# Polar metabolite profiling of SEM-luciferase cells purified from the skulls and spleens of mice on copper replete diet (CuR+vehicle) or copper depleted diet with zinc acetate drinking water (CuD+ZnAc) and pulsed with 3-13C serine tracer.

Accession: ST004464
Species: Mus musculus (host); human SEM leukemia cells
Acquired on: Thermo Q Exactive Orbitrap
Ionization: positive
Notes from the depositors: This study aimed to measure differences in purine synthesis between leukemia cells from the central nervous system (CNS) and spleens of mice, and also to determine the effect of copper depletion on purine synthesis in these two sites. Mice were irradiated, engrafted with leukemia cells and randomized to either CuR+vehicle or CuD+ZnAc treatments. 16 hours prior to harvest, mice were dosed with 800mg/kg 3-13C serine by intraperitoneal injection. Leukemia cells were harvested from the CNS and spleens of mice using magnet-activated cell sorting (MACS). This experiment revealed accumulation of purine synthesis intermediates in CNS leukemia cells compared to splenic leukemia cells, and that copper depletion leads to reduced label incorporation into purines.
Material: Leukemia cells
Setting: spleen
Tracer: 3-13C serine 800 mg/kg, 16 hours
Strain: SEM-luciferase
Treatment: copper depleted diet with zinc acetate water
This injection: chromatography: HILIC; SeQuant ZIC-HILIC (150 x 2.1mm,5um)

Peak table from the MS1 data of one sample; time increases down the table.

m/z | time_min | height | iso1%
415.062 | 8.50 | 4.3e5 | -
210.078 | 8.50 | 2.8e5 | -
116.034 | 8.50 | 2.6e5 | -
142.021 | 8.50 | 2.5e5 | -
119.085 | 8.50 | 2.0e5 | -
419.088 | 8.52 | 3.4e5 | -
329.034 | 8.52 | 3.3e5 | -
449.064 | 8.52 | 1.5e5 | -
163.132 | 8.52 | 1.1e5 | -
559.023 | 8.54 | 4.6e5 | -
365.978 | 8.54 | 2.8e5 | -
594.946 | 8.54 | 2.7e5 | -
368.030 | 8.54 | 2.5e5 | -
340.071 | 8.54 | 2.3e5 | -
178.090 | 8.54 | 1.9e5 | -
410.014 | 8.54 | 1.9e5 | -
345.063 | 8.54 | 1.7e5 | -
614.450 | 8.54 | 1.6e5 | -
323.083 | 8.54 | 1.4e5 | -
137.065 | 8.54 | 1.4e5 | -
290.259 | 8.54 | 1.3e5 | -
219.054 | 8.54 | 1.2e5 | -
415.037 | 8.56 | 4.7e5 | -
276.030 | 8.56 | 3.8e5 | -
356.029 | 8.56 | 2.3e5 | -
181.990 | 8.56 | 2.0e5 | -
140.034 | 8.56 | 1.7e5 | -
145.096 | 8.56 | 1.5e5 | -
126.054 | 8.56 | 1.1e5 | -
86.060 | 8.58 | 4.0e5 | -
227.110 | 8.58 | 3.8e5 | -
299.061 | 8.58 | 3.2e5 | -
550.030 | 8.58 | 2.5e5 | -
91.713 | 8.58 | 2.3e5 | -
133.079 | 8.58 | 1.9e5 | -
506.223 | 8.58 | 1.5e5 | -
508.077 | 8.60 | 5.4e5 | -
149.057 | 8.60 | 2.9e5 | -
522.018 | 8.60 | 2.6e5 | -
71.938 | 8.60 | 1.9e5 | -
531.045 | 8.62 | 2.2e5 | -
240.031 | 8.62 | 1.6e5 | -
105.110 | 8.62 | 1.2e5 | -
829.097 | 8.64 | 5.0e5 | -
107.065 | 8.64 | 4.4e5 | -
131.033 | 8.64 | 2.9e5 | -
165.050 | 8.64 | 1.3e5 | -
293.119 | 8.65 | 5.3e5 | -
438.353 | 8.65 | 4.7e5 | -
271.069 | 8.65 | 4.3e5 | -
512.040 | 8.65 | 3.9e5 | -
661.046 | 8.65 | 3.8e5 | -
511.037 | 8.65 | 3.6e5 | -
843.076 | 8.65 | 3.1e5 | -
78.765 | 8.65 | 3.0e5 | -
675.083 | 8.65 | 2.3e5 | -
177.090 | 8.65 | 2.2e5 | -
129.102 | 8.65 | 1.7e5 | -
135.060 | 8.65 | 1.5e5 | -
488.328 | 8.67 | 5.1e5 | -
828.099 | 8.67 | 5.0e5 | -
468.105 | 8.67 | 4.4e5 | -
293.032 | 8.67 | 3.4e5 | -
629.594 | 8.67 | 3.3e5 | -
967.136 | 8.67 | 3.1e5 | -
190.107 | 8.67 | 2.8e5 | -
660.046 | 8.67 | 2.8e5 | -
159.148 | 8.67 | 2.6e5 | -
118.061 | 8.67 | 2.2e5 | -
70.013 | 8.67 | 2.2e5 | -
70.123 | 8.67 | 2.2e5 | -
117.102 | 8.67 | 2.1e5 | -
70.012 | 8.67 | 2.1e5 | -
283.165 | 8.67 | 1.9e5 | -
70.124 | 8.67 | 1.6e5 | -
72.049 | 8.67 | 1.1e5 | -
482.375 | 8.69 | 4.0e5 | -
498.103 | 8.69 | 3.5e5 | -
255.040 | 8.69 | 3.5e5 | -
965.136 | 8.69 | 3.5e5 | -
667.051 | 8.69 | 2.9e5 | -
103.058 | 8.69 | 2.4e5 | -
297.124 | 8.69 | 2.2e5 | -
149.066 | 8.69 | 1.9e5 | -
136.039 | 8.71 | 2.2e5 | -
91.713 | 8.71 | 1.9e5 | -
627.209 | 8.71 | 1.6e5 | -
650.434 | 8.71 | 1.5e5 | -
374.085 | 8.73 | 3.0e5 | -
752.483 | 8.73 | 2.8e5 | -
207.016 | 8.73 | 2.1e5 | -
335.023 | 8.73 | 2.1e5 | -
112.050 | 8.73 | 1.8e5 | -
641.225 | 8.73 | 1.7e5 | -
101.115 | 8.73 | 1.7e5 | -
156.101 | 8.73 | 1.3e5 | -
109.101 | 8.73 | 1.2e5 | -
708.455 | 8.75 | 3.6e5 | -
750.375 | 8.75 | 1.6e5 | -
248.090 | 8.75 | 1.6e5 | -
203.065 | 8.75 | 1.3e5 | -
535.029 | 8.77 | 5.2e5 | -
530.089 | 8.77 | 3.6e5 | -
242.072 | 8.77 | 2.4e5 | -
251.179 | 8.77 | 2.2e5 | -
355.004 | 8.77 | 1.8e5 | -
168.068 | 8.77 | 1.8e5 | -
621.406 | 8.77 | 1.3e5 | -
256.169 | 8.77 | 1.3e5 | -
210.195 | 8.79 | 2.8e5 | -
368.297 | 8.79 | 2.1e5 | -
112.086 | 8.81 | 3.4e5 | -
238.040 | 8.81 | 3.0e5 | -
394.057 | 8.81 | 2.7e5 | -
96.044 | 8.81 | 2.0e5 | -
200.183 | 8.81 | 1.5e5 | -
120.044 | 8.81 | 1.5e5 | -
415.006 | 8.83 | 2.8e5 | -
247.161 | 8.83 | 2.5e5 | -
406.093 | 8.83 | 1.7e5 | -
174.127 | 8.83 | 1.5e5 | -
263.079 | 8.83 | 1.4e5 | -
328.095 | 8.83 | 1.3e5 | -
420.296 | 8.83 | 1.2e5 | -
209.043 | 8.85 | 2.2e5 | -
236.091 | 8.85 | 1.9e5 | -
150.127 | 8.85 | 1.7e5 | -
160.180 | 8.85 | 1.4e5 | -
409.055 | 8.86 | 5.4e5 | -
455.096 | 8.86 | 2.2e5 | -
236.972 | 8.86 | 2.2e5 | -
254.102 | 8.86 | 2.1e5 | -
822.101 | 8.86 | 1.7e5 | -
74.023 | 8.86 | 1.7e5 | -
324.203 | 8.86 | 1.3e5 | -
345.006 | 8.86 | 1.2e5 | -
118.049 | 8.86 | 1.0e5 | -
157.060 | 8.86 | 9.7e4 | -
398.990 | 8.88 | 4.3e5 | -
118.079 | 8.88 | 3.4e5 | -
116.034 | 8.88 | 3.0e5 | -
121.044 | 8.88 | 2.8e5 | -
354.320 | 8.88 | 2.8e5 | -
234.072 | 8.88 | 2.4e5 | -
343.279 | 8.88 | 2.3e5 | -
348.004 | 8.88 | 1.9e5 | -
210.078 | 8.88 | 1.9e5 | -
138.051 | 8.88 | 1.9e5 | -
355.051 | 8.88 | 1.4e5 | -
136.112 | 8.88 | 1.3e5 | -
184.068 | 8.88 | 1.2e5 | -
298.028 | 8.90 | 3.1e5 | -
113.070 | 8.90 | 2.3e5 | -
219.992 | 8.90 | 2.1e5 | -
345.026 | 8.90 | 1.5e5 | -
248.070 | 8.90 | 1.4e5 | -
133.079 | 8.90 | 1.4e5 | -
358.055 | 8.90 | 1.3e5 | -
397.994 | 8.90 | 1.3e5 | -
137.065 | 8.90 | 1.2e5 | -
198.075 | 8.90 | 9.9e4 | -
407.060 | 8.92 | 2.4e5 | -
302.008 | 8.92 | 2.2e5 | -
345.063 | 8.92 | 2.1e5 | -
512.382 | 8.92 | 1.7e5 | -
468.360 | 8.92 | 1.5e5 | -
267.076 | 8.92 | 1.2e5 | -
399.123 | 8.94 | 5.3e5 | 27
156.076 | 8.94 | 4.0e5 | -
438.070 | 8.94 | 2.6e5 | -
199.021 | 8.94 | 2.5e5 | -
510.081 | 8.94 | 2.0e5 | -
364.087 | 8.94 | 1.7e5 | -
124.039 | 8.94 | 1.7e5 | -
391.067 | 8.94 | 1.6e5 | -
368.980 | 8.94 | 1.5e5 | -
819.098 | 8.94 | 1.5e5 | -
115.086 | 8.94 | 1.4e5 | -
380.318 | 8.94 | 1.4e5 | -
112.095 | 8.94 | 1.3e5 | -
285.049 | 8.94 | 1.2e5 | -
306.064 | 8.96 | 2.3e5 | -
522.008 | 8.96 | 2.0e5 | -
367.972 | 8.96 | 1.4e5 | -
205.189 | 8.98 | 1.9e5 | -
305.075 | 8.98 | 9.0e4 | -
309.068 | 9.00 | 3.9e5 | -
321.066 | 9.00 | 3.2e5 | -
472.100 | 9.00 | 3.1e5 | -
206.053 | 9.00 | 2.6e5 | -
343.998 | 9.00 | 1.5e5 | -
256.221 | 9.00 | 1.4e5 | -
403.063 | 9.00 | 1.3e5 | -
436.083 | 9.00 | 1.3e5 | -
545.995 | 9.00 | 1.1e5 | -
73.076 | 9.02 | 2.6e5 | -
461.332 | 9.02 | 2.5e5 | -
506.224 | 9.02 | 1.5e5 | -
298.085 | 9.02 | 1.4e5 | -
143.039 | 9.02 | 1.1e5 | -
